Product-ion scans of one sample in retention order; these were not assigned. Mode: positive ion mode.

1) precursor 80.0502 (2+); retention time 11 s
mass = np.array([53.0395,80.0503])
y = np.array([0.013,1.000])

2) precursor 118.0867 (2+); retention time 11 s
mass = np.array([54.1252,55.0551,56.0504,59.0499,70.6944,72.0816,76.0242,77.2299,79.3872,79.3954,79.5421,82.9643,83.0344,83.0501,86.9345,95.3170,100.0764,100.0833,100.0904,101.0603,110.6145,118.0864,122.7530])
y = np.array([0.030,0.335,0.137,0.028,0.035,1.000,0.027,0.027,0.033,0.040,0.041,0.029,0.028,0.038,0.038,0.043,0.191,0.042,0.029,0.358,0.036,0.111,0.034])

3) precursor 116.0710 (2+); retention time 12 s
mass = np.array([70.0660,116.0709])
y = np.array([1.000,0.309])

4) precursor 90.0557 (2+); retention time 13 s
mass = np.array([55.0553,70.0660,72.0816,73.0655,73.0849,79.3565,86.7649,90.0554,95.1880])
y = np.array([0.040,0.087,1.000,0.021,0.082,0.020,0.021,0.028,0.027])

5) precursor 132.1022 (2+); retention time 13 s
mass = np.array([54.1265,59.3360,67.0710,69.0707,69.4799,69.5349,70.6983,75.7806,77.9441,79.0715,79.2112,86.0971,86.4515,86.6090,95.0269,96.2257,107.8781,121.7825,132.1023,145.7107])
y = np.array([0.054,0.034,0.030,0.075,0.032,0.032,0.030,0.042,0.038,0.046,0.041,1.000,0.049,0.047,0.036,0.060,0.056,0.040,0.114,0.031])

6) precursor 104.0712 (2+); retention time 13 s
mass = np.array([50.4064,51.4881,54.1256,58.0660,68.1029,69.0343,79.0805,79.0850,79.0984,79.1032,79.1925,79.2300,79.2357,82.7503,82.7758,82.7899,86.0607,86.4370,86.4526,86.5538,87.0449,91.0683,94.7158,99.7640,104.0715,107.8746,110.2222,121.7847])
y = np.array([0.049,0.048,0.055,0.601,0.057,0.241,0.071,0.071,0.074,0.053,0.063,0.057,0.067,0.059,0.074,0.057,0.419,0.072,0.070,0.065,1.000,0.054,0.061,0.067,0.125,0.071,0.054,0.068])

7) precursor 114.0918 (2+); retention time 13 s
mass = np.array([58.9354,69.0707,72.0453,72.0817,72.7421,77.7641,77.9419,79.0551,79.1778,79.2011,79.2251,79.3214,79.3481,79.4026,82.7586,86.0721,86.5603,86.6391,90.6308,94.9959,95.0267,95.1647,96.0816,97.0652,99.6828,107.8772,114.0918,116.2462])
y = np.array([0.011,0.051,0.008,0.009,0.012,0.008,0.009,0.070,0.008,0.011,0.009,0.008,0.008,0.008,0.008,0.010,0.012,0.010,0.008,0.008,0.011,0.009,0.046,0.009,0.008,0.010,1.000,0.008])

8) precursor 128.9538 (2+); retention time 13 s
mass = np.array([50.1254,58.9375,62.9827,63.1970,70.5786,73.6494,74.1096,77.7913,79.9759,80.0272,80.0347,80.0607,80.1051,80.1965,83.6287,83.6572,86.3661,87.4776,87.6030,87.6299,90.3339,91.5448,96.2288,111.0562,121.7907,128.9538,138.5713,143.0785])
y = np.array([0.024,0.033,0.224,0.022,0.023,0.022,0.023,0.022,0.028,0.027,0.025,0.028,0.029,0.025,0.024,0.027,0.025,0.024,0.028,0.028,0.025,0.023,0.033,0.024,0.023,1.000,0.035,0.023])

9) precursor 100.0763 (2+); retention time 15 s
mass = np.array([55.0552,56.0504,58.9317,70.0661,71.6905,72.0455,72.0816,72.8986,72.9145,75.9771,76.1367,77.9370,79.3071,79.3797,79.5415,82.0657,82.7012,82.9568,83.0499,83.0864,83.1116,86.3567,86.6050,100.0763,107.8710])
y = np.array([0.079,0.146,0.014,0.010,0.009,0.009,0.015,0.010,0.010,0.010,0.010,0.012,0.010,0.014,0.009,0.036,0.009,0.018,0.010,0.103,0.008,0.014,0.013,1.000,0.011])

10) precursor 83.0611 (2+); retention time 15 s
mass = np.array([55.3341,58.9348,70.6956,71.0912,75.3309,75.8835,77.8224,77.9423,79.1162,79.1877,79.1926,79.2211,83.0611,85.5331,86.3631,86.4906,86.5532,86.6930,90.6824,95.0351,96.2261])
y = np.array([0.035,0.046,0.049,0.035,0.034,0.047,0.043,0.063,0.046,0.047,0.083,0.068,1.000,0.034,0.046,0.046,0.070,0.039,0.041,0.055,0.050])

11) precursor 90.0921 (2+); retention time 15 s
mass = np.array([69.7346,70.0659,70.6967,72.0816,72.6188,72.6632,73.0849,75.7391,75.8019,75.8823,75.9074,79.0651,79.0701,79.0941,79.1149,79.1374,82.6204,82.6460,82.6909,82.7274,82.7561,86.3648,86.4151,86.4806,86.4915,86.5071,86.5599,90.0920])
y = np.array([0.022,0.090,0.034,1.000,0.029,0.022,0.132,0.032,0.025,0.021,0.025,0.043,0.026,0.025,0.030,0.024,0.026,0.022,0.029,0.021,0.020,0.026,0.039,0.028,0.023,0.025,0.024,0.582])

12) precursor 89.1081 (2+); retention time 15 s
mass = np.array([72.0452,72.0816])
y = np.array([0.081,1.000])

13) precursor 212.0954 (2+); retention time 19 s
mass = np.array([54.1251,58.0661,59.0500,70.0658,72.0817,73.4016,73.5724,77.9396,80.1068,80.1124,83.5016,83.6297,83.6904,87.5394,88.0763,90.0920,91.6891,107.8797,111.2005,123.0114,125.0718,130.6354,131.7706,153.7012,195.0779,195.1126,212.0953,216.4959])
y = np.array([0.008,0.058,0.007,0.008,0.042,0.007,0.007,0.007,0.010,0.011,0.008,0.008,0.007,0.008,0.009,0.035,0.007,0.007,0.007,0.026,0.008,0.007,0.009,0.008,0.011,0.043,1.000,0.008])

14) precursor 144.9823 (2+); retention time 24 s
mass = np.array([62.9299,76.4311,76.4491,76.4542,76.4589,76.4656,77.9365,79.6805,79.7075,79.7611,79.8131,79.8184,86.0973,87.1733,87.2098,87.2321,87.2379,87.2466,91.3416,96.2173,99.8804,100.4759,103.9563,107.8736,121.7743,121.9665,128.1079,144.9829])
y = np.array([0.528,0.030,0.035,0.042,0.030,0.032,0.032,0.029,0.038,0.034,0.048,0.042,0.090,0.031,0.032,0.055,0.039,0.029,0.030,0.033,0.031,0.030,0.031,0.037,0.034,1.000,0.102,0.151])

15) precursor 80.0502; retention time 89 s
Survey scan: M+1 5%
mass = np.array([53.0395,80.0502])
y = np.array([0.015,1.000])

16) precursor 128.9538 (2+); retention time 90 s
mass = np.array([61.9746,62.9825,67.3441,68.9786,74.9545,74.9813,77.9395,78.2166,78.2490,78.2727,78.2781,78.3019,81.7316,81.7971,85.4138,85.4452,85.5261,85.5519,85.5788,89.5505,89.5791,93.9058,96.2207,98.4549,98.4939,98.5029,121.7771,128.9538])
y = np.array([0.017,0.197,0.015,0.015,0.015,0.020,0.015,0.020,0.016,0.019,0.023,0.015,0.015,0.023,0.016,0.017,0.022,0.018,0.017,0.015,0.015,0.018,0.015,0.015,0.016,0.019,0.016,1.000])

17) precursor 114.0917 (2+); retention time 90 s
mass = np.array([55.0549,61.8716,69.0707,70.6990,72.2527,72.2621,77.7558,77.9432,78.7185,78.7539,78.7811,78.8767,79.0549,82.1846,82.2953,86.0003,86.0398,86.0970,90.1257,94.3800,96.0814,97.0655,99.3203,114.0918,121.7887,128.5790,130.9251])
y = np.array([0.009,0.007,0.050,0.013,0.008,0.008,0.008,0.008,0.008,0.010,0.008,0.007,0.078,0.012,0.008,0.013,0.009,0.012,0.008,0.008,0.044,0.011,0.014,1.000,0.013,0.009,0.011])

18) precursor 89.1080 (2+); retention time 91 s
mass = np.array([72.0453,72.0816])
y = np.array([0.031,1.000])

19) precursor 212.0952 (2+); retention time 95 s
mass = np.array([58.0660,59.0500,72.0816,72.5174,78.8224,82.3647,86.1517,86.1681,86.2000,88.0763,90.0921,94.6091,99.6028,109.7230,123.0112,159.0624,212.0952,217.0448])
y = np.array([0.057,0.008,0.040,0.006,0.005,0.006,0.007,0.005,0.006,0.019,0.028,0.005,0.006,0.006,0.040,0.005,1.000,0.006])

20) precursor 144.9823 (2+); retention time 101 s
mass = np.array([62.9298,69.4702,72.3960,72.4413,75.5055,75.5107,75.5337,77.8131,78.7601,78.8197,78.8254,78.8302,78.8766,82.3635,82.3690,82.3877,86.1446,86.1505,86.1568,86.1914,94.5941,99.2498,103.9565,107.8838,121.9665,131.2920,144.9823,153.1523])
y = np.array([0.503,0.028,0.031,0.025,0.035,0.035,0.032,0.027,0.026,0.025,0.035,0.038,0.034,0.026,0.033,0.026,0.029,0.030,0.033,0.029,0.030,0.031,0.044,0.038,1.000,0.033,0.144,0.030])

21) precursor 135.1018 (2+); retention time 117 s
mass = np.array([58.9379,70.6992,72.0637,72.0818,73.0657,75.1306,75.1355,77.9455,78.4130,78.4365,78.4704,78.4906,81.9544,81.9910,85.7265,85.7883,89.0602,89.7581,89.8066,89.8250,94.1335,94.1533,94.1607,96.2285,107.8816,121.7889,138.5670,153.0109])
y = np.array([0.267,0.260,0.286,0.336,1.000,0.291,0.310,0.280,0.371,0.339,0.271,0.352,0.290,0.364,0.365,0.353,0.297,0.261,0.300,0.322,0.373,0.258,0.299,0.326,0.335,0.341,0.280,0.267])

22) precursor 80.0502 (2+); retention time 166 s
mass = np.array([53.0395,80.0502])
y = np.array([0.014,1.000])

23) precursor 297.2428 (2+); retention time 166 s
mass = np.array([55.0551,57.0706,67.0552,69.0706,71.0863,78.7458,79.0549,81.0706,83.0862,91.0552,93.0702,95.0860,99.0809,109.1012,121.1016,123.1168,125.0964,135.1167,137.1327,147.1170,163.1481,183.1381,243.2111,247.2430,256.2637,261.2217,279.2319,297.2426])
y = np.array([0.136,0.037,0.229,0.126,0.154,0.031,0.110,0.227,0.029,0.058,0.074,0.188,0.156,0.103,0.073,0.073,0.034,0.072,0.039,0.126,0.030,0.063,0.088,0.032,0.060,0.190,1.000,0.219])

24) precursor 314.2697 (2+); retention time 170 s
mass = np.array([55.0553,62.0611,67.0551,69.0708,71.0863,78.2243,78.2289,78.2525,79.0552,81.0706,85.5242,86.3680,89.5482,93.0708,95.0862,99.0815,107.0862,109.1016,121.1010,123.1176,135.1175,137.1326,189.1128,233.2285,243.2105,261.2221,279.2322,297.2423])
y = np.array([0.094,0.038,0.233,0.097,0.033,0.027,0.030,0.033,0.080,0.194,0.028,0.034,0.033,0.031,0.178,0.047,0.046,0.162,0.037,0.088,0.038,0.038,0.031,0.027,0.046,0.132,1.000,0.448])

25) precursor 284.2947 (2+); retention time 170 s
mass = np.array([55.0551,56.0584,57.0708,58.0741,67.0551,69.0707,71.0864,72.0452,72.0898,77.9400,81.0705,85.1018,86.1052,95.0861,96.2222,97.0657,97.1018,107.8757,122.1045,131.1831,140.1155,150.1356,153.1274,178.1663,184.4759,248.2455,266.2575,284.2949])
y = np.array([0.011,0.008,0.061,0.007,0.007,0.027,0.027,0.011,0.007,0.009,0.022,0.013,0.009,0.009,0.009,0.008,0.010,0.009,0.007,0.007,0.009,0.010,0.008,0.007,0.007,0.029,0.041,1.000])

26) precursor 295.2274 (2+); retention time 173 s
mass = np.array([55.0551,67.0550,69.0705,71.0863,79.0549,81.0344,81.0705,83.0864,91.0549,93.0705,95.0498,95.0862,99.0811,107.0859,109.1019,121.1016,133.1017,135.1171,137.0600,149.1330,151.1119,161.1332,179.1431,241.1954,259.2068,277.1806,277.2156,295.2272])
y = np.array([0.173,0.259,0.103,0.104,0.202,0.068,0.239,0.073,0.126,0.163,0.082,0.185,0.130,0.095,0.098,0.097,0.070,0.131,0.068,0.089,0.154,0.073,0.217,0.065,0.099,0.143,1.000,0.528])

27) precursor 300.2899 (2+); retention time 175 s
mass = np.array([55.0551,57.0708,58.0741,62.0609,67.0550,69.0706,71.0863,72.0900,79.0550,81.0705,82.0742,83.0862,84.0898,95.0860,97.1017,98.1052,109.1022,111.1173,123.1176,124.1209,141.1275,142.1307,246.2298,254.2562,264.2404,282.2508,282.2812,283.2628])
y = np.array([0.085,0.257,0.060,1.000,0.125,0.113,0.132,0.043,0.046,0.169,0.056,0.111,0.050,0.100,0.104,0.056,0.041,0.070,0.055,0.054,0.117,0.117,0.141,0.084,0.156,0.095,0.039,0.120])

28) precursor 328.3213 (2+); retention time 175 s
mass = np.array([57.0707,62.0609,67.0550,71.0863,81.0705,81.5721,198.1129,293.2113,310.3108,311.2937,328.3209])
y = np.array([0.095,0.909,0.040,0.049,0.024,0.021,0.048,0.059,0.045,0.121,1.000])

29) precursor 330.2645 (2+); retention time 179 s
mass = np.array([55.0552,67.0551,69.0707,71.0863,79.0548,81.0706,83.0862,91.0548,93.0704,95.0859,107.8884,109.1014,119.0862,121.1014,123.1171,125.0961,135.1169,139.1118,149.1323,155.1065,161.1323,173.1173,189.1119,195.1387,272.2008,277.1801,277.2160,295.2269])
y = np.array([0.240,0.433,0.135,0.055,0.195,0.415,0.054,0.159,0.180,0.192,0.058,0.146,0.058,0.099,0.120,0.068,0.117,0.113,0.063,0.156,0.115,0.442,0.259,0.249,0.058,0.114,0.910,1.000])

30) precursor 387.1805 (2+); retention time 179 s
mass = np.array([69.0343,79.0549,93.0705,95.0497,103.0548,105.0464,105.0704,119.0495,121.0651,387.1799])
y = np.array([0.024,0.072,0.025,0.030,0.037,0.021,1.000,0.025,0.060,0.076])

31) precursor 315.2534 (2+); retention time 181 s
mass = np.array([55.0552,67.0550,69.0710,77.9508,79.0551,81.0705,83.0864,85.1021,91.0551,93.0708,95.0861,99.0814,105.0705,107.0864,109.1019,113.0963,121.1019,123.1176,133.1016,137.1327,147.1171,149.1333,163.1483,243.2104,261.2215,279.2320,297.2423,300.3194])
y = np.array([0.092,0.287,0.080,0.032,0.118,0.311,0.036,0.067,0.083,0.090,0.246,0.064,0.064,0.078,0.110,0.124,0.062,0.097,0.033,0.069,0.082,0.065,0.057,0.064,0.109,1.000,0.257,0.077])

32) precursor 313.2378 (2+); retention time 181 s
mass = np.array([55.0552,57.0708,67.0551,69.0708,71.0864,79.0549,81.0705,83.0865,91.0552,93.0706,95.0861,99.0812,105.0706,107.0860,109.1018,125.0963,135.1173,141.1275,149.1326,151.1116,161.1325,169.1217,259.2054,277.1798,277.2154,295.2272,300.3706,313.2356])
y = np.array([0.150,0.033,0.238,0.088,0.091,0.153,0.216,0.066,0.071,0.101,0.149,0.091,0.066,0.032,0.091,0.066,0.077,0.116,0.057,0.064,0.030,0.117,0.074,0.093,0.503,1.000,0.033,0.108])

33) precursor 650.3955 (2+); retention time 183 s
mass = np.array([73.0291,73.0656,81.0341,83.0501,87.0447,89.0603,95.0497,99.0445,111.0446,113.0601,131.0707,133.0860,137.0604,155.0703,175.0970,177.1122,195.1227,199.0967,239.1490,283.1733,287.1477,633.3684,641.8823,650.3956])
y = np.array([0.050,0.015,0.022,0.022,0.123,0.590,0.032,0.026,0.043,0.022,0.024,0.344,0.022,0.028,0.016,0.099,0.023,0.018,0.025,0.023,0.017,0.112,0.748,1.000])

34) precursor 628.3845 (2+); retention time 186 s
mass = np.array([69.0343,73.0292,81.0343,83.0498,87.0448,89.0604,95.0497,99.0447,111.0445,113.0601,131.0702,133.0861,137.0599,155.0701,177.1122,195.1227,199.0966,239.1495,283.1760,611.3566,619.8699,628.3828])
y = np.array([0.019,0.053,0.028,0.019,0.136,0.606,0.042,0.026,0.051,0.021,0.021,0.357,0.024,0.035,0.099,0.030,0.020,0.035,0.026,0.166,0.944,1.000])

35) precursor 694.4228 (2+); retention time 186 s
mass = np.array([69.0343,73.0291,73.0656,81.0342,83.0500,87.0447,89.0604,95.0497,99.0446,111.0445,113.0603,131.0704,133.0861,137.0594,155.0701,175.0968,177.1122,195.1229,199.0968,239.1490,243.1227,283.1748,287.1498,327.2004,677.3949,685.9091,694.4218])
y = np.array([0.021,0.049,0.015,0.023,0.016,0.138,0.607,0.038,0.023,0.044,0.024,0.027,0.366,0.022,0.033,0.021,0.092,0.022,0.013,0.021,0.014,0.023,0.014,0.017,0.069,0.589,1.000])

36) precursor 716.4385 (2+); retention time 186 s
mass = np.array([69.0342,73.0292,73.0656,81.0342,83.0498,87.0447,89.0604,95.0497,99.0445,111.0445,113.0600,131.0707,133.0861,137.0595,155.0708,157.0856,175.0963,177.1122,195.1229,199.0966,221.1380,239.1482,243.1225,283.1747,327.2031,699.4083,707.9216,716.4353])
y = np.array([0.016,0.044,0.016,0.022,0.012,0.129,0.590,0.041,0.021,0.046,0.023,0.027,0.369,0.026,0.031,0.012,0.016,0.092,0.016,0.016,0.013,0.022,0.014,0.026,0.020,0.053,0.524,1.000])

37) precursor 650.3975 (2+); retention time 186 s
mass = np.array([69.0344,73.0292,81.0341,83.0498,87.0447,89.0604,95.0497,99.0444,111.0445,113.0598,131.0703,133.0861,137.0596,155.0703,175.0964,177.1122,195.1224,199.0965,239.1488,243.1227,283.1753,327.2002,633.3690,641.8827,650.3957])
y = np.array([0.020,0.049,0.025,0.016,0.135,0.580,0.044,0.028,0.050,0.023,0.028,0.367,0.025,0.032,0.018,0.092,0.025,0.018,0.026,0.018,0.022,0.017,0.118,0.795,1.000])

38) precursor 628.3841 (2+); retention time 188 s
mass = np.array([69.0341,73.0292,81.0343,83.0499,87.0447,89.0604,95.0499,99.0446,111.0445,113.0600,131.0705,133.0861,137.0597,151.0971,155.0701,175.0962,177.1122,195.1227,199.0960,239.1488,283.1743,287.1490,611.3561,619.8697,628.3830])
y = np.array([0.022,0.062,0.025,0.024,0.169,0.706,0.059,0.037,0.061,0.034,0.030,0.409,0.035,0.021,0.043,0.020,0.109,0.037,0.025,0.033,0.027,0.020,0.196,1.000,1.000])

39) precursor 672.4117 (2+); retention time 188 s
mass = np.array([69.0344,73.0292,73.0656,81.0343,83.0498,87.0447,89.0604,95.0498,99.0445,111.0444,113.0601,131.0705,133.0861,137.0597,155.0704,175.0969,177.1122,195.1232,239.1487,243.1226,283.1751,327.2022,655.3815,663.8959,672.4088])
y = np.array([0.019,0.047,0.016,0.025,0.020,0.148,0.626,0.038,0.029,0.046,0.029,0.031,0.365,0.030,0.031,0.024,0.104,0.024,0.025,0.017,0.020,0.015,0.091,0.724,1.000])

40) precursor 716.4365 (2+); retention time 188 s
mass = np.array([69.0344,73.0292,73.0656,81.0342,83.0498,87.0447,89.0604,95.0497,99.0445,111.0447,113.0602,131.0703,133.0860,137.0598,155.0704,175.0969,177.1122,195.1223,199.0964,239.1483,243.1223,283.1757,287.1493,327.2022,331.1750,699.4077,707.9214,716.4351])
y = np.array([0.015,0.048,0.014,0.027,0.018,0.168,0.664,0.045,0.025,0.047,0.030,0.032,0.420,0.025,0.032,0.018,0.097,0.017,0.018,0.025,0.014,0.019,0.016,0.016,0.013,0.053,0.555,1.000])

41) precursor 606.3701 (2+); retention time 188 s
mass = np.array([69.0341,73.0290,81.0342,83.0499,87.0448,89.0604,95.0496,99.0442,111.0446,113.0604,131.0704,133.0861,137.0596,155.0706,177.1122,195.1226,199.0961,239.1482,243.1220,283.1743,589.3425,597.8564,606.3700])
y = np.array([0.020,0.045,0.027,0.025,0.117,0.543,0.045,0.026,0.051,0.025,0.024,0.348,0.026,0.029,0.089,0.033,0.022,0.029,0.022,0.025,0.181,1.000,0.855])

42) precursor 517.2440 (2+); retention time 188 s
mass = np.array([67.0552,79.0547,81.0342,91.0548,95.0497,105.0706,119.0859,128.0622,129.0705,141.0698,142.0778,145.0650,159.0798,165.0698,185.0960,199.1125,237.1269,245.1175,333.1862,351.1962,379.1932,397.2002,415.2122,421.1992,439.2118,457.2212,499.2304,517.2427])
y = np.array([0.057,0.038,0.058,0.076,0.103,0.045,0.039,0.046,0.039,0.032,0.040,0.034,0.031,0.038,0.096,0.044,0.031,0.089,0.036,0.049,0.043,0.055,0.060,0.062,0.168,0.078,0.054,1.000])

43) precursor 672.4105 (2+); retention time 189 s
mass = np.array([69.0344,73.0291,81.0342,83.0501,87.0447,89.0604,95.0497,99.0447,111.0446,113.0600,131.0703,133.0861,137.0597,155.0703,175.0968,177.1123,195.1230,199.0964,239.1484,243.1227,283.1750,327.2022,655.3827,663.8960,672.4091])
y = np.array([0.018,0.043,0.016,0.015,0.140,0.573,0.038,0.022,0.049,0.025,0.027,0.358,0.027,0.029,0.018,0.090,0.018,0.016,0.029,0.015,0.022,0.016,0.100,0.729,1.000])

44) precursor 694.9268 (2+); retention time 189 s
mass = np.array([69.0344,73.0292,73.0656,81.0344,87.0447,89.0603,90.0636,95.0497,99.0444,111.0445,113.0600,131.0703,133.0861,134.0893,137.0597,155.0707,177.1124,178.1155,195.1225,199.0967,239.1493,283.1753,287.1480,327.2003,677.8973,686.4105,694.9240])
y = np.array([0.015,0.046,0.016,0.018,0.120,0.521,0.041,0.031,0.019,0.037,0.021,0.022,0.309,0.034,0.021,0.026,0.075,0.015,0.020,0.015,0.023,0.020,0.012,0.015,0.061,0.571,1.000])

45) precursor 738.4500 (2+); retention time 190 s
mass = np.array([69.0343,73.0292,73.0654,81.0344,83.0500,87.0448,89.0604,95.0497,99.0445,111.0445,113.0600,131.0707,133.0861,137.0598,155.0707,175.0960,177.1124,195.1233,199.0962,239.1495,283.1763,319.1651,327.2001,331.1743,721.4206,729.9355,738.4484])
y = np.array([0.016,0.043,0.016,0.020,0.015,0.136,0.540,0.031,0.028,0.037,0.022,0.023,0.340,0.021,0.022,0.015,0.091,0.016,0.012,0.019,0.017,0.034,0.011,0.011,0.041,0.462,1.000])

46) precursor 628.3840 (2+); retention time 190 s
mass = np.array([73.0292,81.0342,83.0500,87.0447,89.0604,95.0498,99.0448,111.0445,113.0600,131.0704,133.0861,137.0598,155.0706,175.0968,177.1122,195.1232,199.0966,239.1489,283.1755,287.1486,611.3557,619.8699,628.3831])
y = np.array([0.060,0.028,0.021,0.156,0.641,0.047,0.028,0.057,0.026,0.023,0.399,0.030,0.038,0.020,0.102,0.036,0.025,0.034,0.025,0.020,0.161,1.000,0.998])

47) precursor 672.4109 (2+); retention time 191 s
mass = np.array([69.0341,73.0293,81.0342,83.0499,87.0447,89.0604,95.0499,99.0446,111.0446,113.0601,131.0705,133.0861,137.0598,155.0706,175.0965,177.1123,195.1230,199.0961,239.1481,243.1229,283.1744,287.1485,327.2028,655.3834,663.8958,672.4088])
y = np.array([0.016,0.044,0.020,0.017,0.137,0.560,0.036,0.021,0.053,0.021,0.024,0.351,0.026,0.033,0.022,0.095,0.019,0.016,0.027,0.015,0.018,0.015,0.014,0.078,0.667,1.000])

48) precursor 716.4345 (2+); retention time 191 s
mass = np.array([69.0342,73.0292,73.0656,81.0343,87.0448,89.0604,95.0498,99.0445,111.0446,113.0601,131.0704,133.0861,137.0596,155.0705,175.0964,177.1122,195.1231,199.0969,239.1490,243.1224,283.1749,327.2021,699.4070,707.9215,716.4355])
y = np.array([0.015,0.048,0.014,0.018,0.121,0.563,0.035,0.018,0.039,0.024,0.032,0.353,0.021,0.023,0.018,0.085,0.018,0.013,0.020,0.015,0.018,0.018,0.044,0.503,1.000])

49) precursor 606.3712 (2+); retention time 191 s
mass = np.array([69.0343,73.0292,81.0341,83.0499,87.0447,89.0604,95.0497,99.0446,111.0444,113.0601,131.0706,133.0862,137.0601,155.0705,177.1122,195.1230,199.0967,239.1494,243.1227,283.1753,287.1478,589.3442,597.8567,606.3702])
y = np.array([0.022,0.048,0.027,0.023,0.137,0.600,0.044,0.037,0.057,0.031,0.030,0.356,0.024,0.045,0.089,0.033,0.023,0.030,0.022,0.023,0.023,0.211,1.000,0.945])

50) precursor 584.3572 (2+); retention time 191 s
mass = np.array([73.0292,81.0341,83.0498,87.0447,89.0604,95.0498,99.0447,111.0442,113.0600,131.0704,133.0861,137.0596,155.0708,177.1121,195.1228,239.1486,243.1229,283.1748,300.3148,567.3295,575.8431,584.3566])
y = np.array([0.045,0.022,0.021,0.119,0.526,0.036,0.022,0.054,0.021,0.023,0.334,0.021,0.029,0.090,0.043,0.027,0.021,0.021,0.023,0.234,1.000,0.763])

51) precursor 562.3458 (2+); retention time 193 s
mass = np.array([69.0343,73.0293,81.0342,87.0448,89.0604,95.0498,99.0448,111.0447,131.0703,133.0862,137.0597,151.0965,155.0700,177.1124,195.1232,199.0963,239.1490,243.1225,545.3171,553.8306,562.3433])
y = np.array([0.022,0.052,0.027,0.123,0.552,0.044,0.023,0.051,0.029,0.344,0.020,0.023,0.043,0.090,0.042,0.021,0.034,0.030,0.296,1.000,0.621])

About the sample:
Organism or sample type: Homo sapiens
MS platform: Thermo Q Exactive HF hybrid Orbitrap
Clinical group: not peanut allergic (tolerant)
Material: feces
Sample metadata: allergic infant: Tolerant 8 yrs; chromatography: HILIC; SeQuant ZIC-pHILIC (150 x 2.1 mm,5um)
Study: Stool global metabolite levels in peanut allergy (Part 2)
